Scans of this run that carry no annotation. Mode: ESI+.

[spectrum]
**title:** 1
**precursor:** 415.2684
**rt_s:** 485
      m/e    height
  115.004         3
  119.048       100
  120.103        15
  126.989         7
  133.018        12
  150.994         3
  228.854         3
  246.972         4
  276.965        11
  278.003         2
  278.934         8
  294.939        26
  397.011        14
  398.053         3

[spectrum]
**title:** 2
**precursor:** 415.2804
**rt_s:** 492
      m/e    height
  117.040        11
  119.086       100
  119.951         5
  133.012        22
  151.074         8
  259.058         7
  265.053         7
  276.950        21
  279.066         9
  279.991         7
  294.811        12
  395.991         6
  397.131        27
  397.836         7

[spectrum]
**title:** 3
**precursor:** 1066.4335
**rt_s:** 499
      m/e    height
  903.474         3
  993.592         2
  994.588         2
 1011.650        15
 1012.575         5
 1029.640        45
 1030.605        18
 1047.626       100
 1047.992        14
 1048.522        55
 1049.126         4
 1049.437         2

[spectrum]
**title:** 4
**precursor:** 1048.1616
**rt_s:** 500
      m/e    height
  449.032         5
  467.075         6
  575.085         7
  705.414         5
  867.448        10
  885.523        14
  903.521         5
  967.540         5
  993.569        26
  994.552         9
 1011.564        52
 1012.546        25
 1029.595       100
 1030.536        39

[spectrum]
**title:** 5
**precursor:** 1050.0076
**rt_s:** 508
      m/e    height
  869.437         2
  887.515         2
  995.557        11
  996.613         6
 1013.594        34
 1014.611        16
 1029.719         4
 1030.760         4
 1031.602       100
 1032.492        23

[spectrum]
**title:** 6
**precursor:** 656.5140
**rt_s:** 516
      m/e    height
  376.946         5
  377.978         2
  394.977       100
  395.973        25
  396.990         2
  412.979        10
  509.084        46
  510.050         8
  524.050         7
  525.062         2
  570.106        52
  571.077        13
  572.085         3
  628.225         3

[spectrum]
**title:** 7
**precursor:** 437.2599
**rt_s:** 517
      m/e    height
  251.053        14
  273.798         3
  282.927         7
  290.865        14
  303.115       100
  313.084        22
  397.267         3
  399.959        17
  400.250        14
  406.865         6
  417.119        12
  418.053         9
  419.141        40

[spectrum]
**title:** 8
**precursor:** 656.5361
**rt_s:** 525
      m/e    height
  258.990         6
  264.960         7
  358.928         6
  394.959       100
  395.948        17
  413.991         7
  509.111        42
  509.272        12
  510.057         6
  542.149        11
  570.123        54
  585.115         7
  637.320         9
  640.308         6

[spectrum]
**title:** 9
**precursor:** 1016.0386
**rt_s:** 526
      m/e    height
  432.997        22
  451.015        46
  595.115        35
  597.135        34
  615.163        20
  833.498        25
  835.472        38
  853.459       100
  854.491        31
  871.472        33
  979.572        26
  980.583        27
  997.599        93
  998.574        58

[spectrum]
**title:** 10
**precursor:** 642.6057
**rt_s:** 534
      m/e    height
  248.996         7
  250.983         2
  363.015         9
  380.983       100
  382.000        23
  382.975         4
  399.016        10
  495.085        23
  496.192         5
  510.107        12
  511.000         2
  556.087        19
  557.070         4

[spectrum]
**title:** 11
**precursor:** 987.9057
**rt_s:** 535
      m/e    height
  448.247         4
  680.343         2
  860.617         2
  882.644         3
  883.497         3
  951.612        12
  952.611        17
  953.588         8
  969.616       100
  970.561        53
  971.559         4

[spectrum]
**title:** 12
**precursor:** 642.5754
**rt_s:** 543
      m/e    height
  281.858         7
  284.014         6
  362.939        23
  380.993       100
  382.096        15
  495.062        41
  496.054        10
  497.202         6
  510.106        21
  514.085         6
  556.117        16
  560.303         6
  623.318        12
  624.038         8

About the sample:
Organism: Fungi
Instrument: amaZon X
Study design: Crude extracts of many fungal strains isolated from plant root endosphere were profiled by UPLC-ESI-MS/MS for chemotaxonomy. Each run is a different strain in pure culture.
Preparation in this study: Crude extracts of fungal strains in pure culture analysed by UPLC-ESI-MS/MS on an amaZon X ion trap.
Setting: root endosphere isolate
Method: UPLC-ESI-MS/MS, amaZon X
Material: crude extract of pure fungal culture
Project: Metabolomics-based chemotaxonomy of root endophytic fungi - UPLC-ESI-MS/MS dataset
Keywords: Endophytes, Fungi
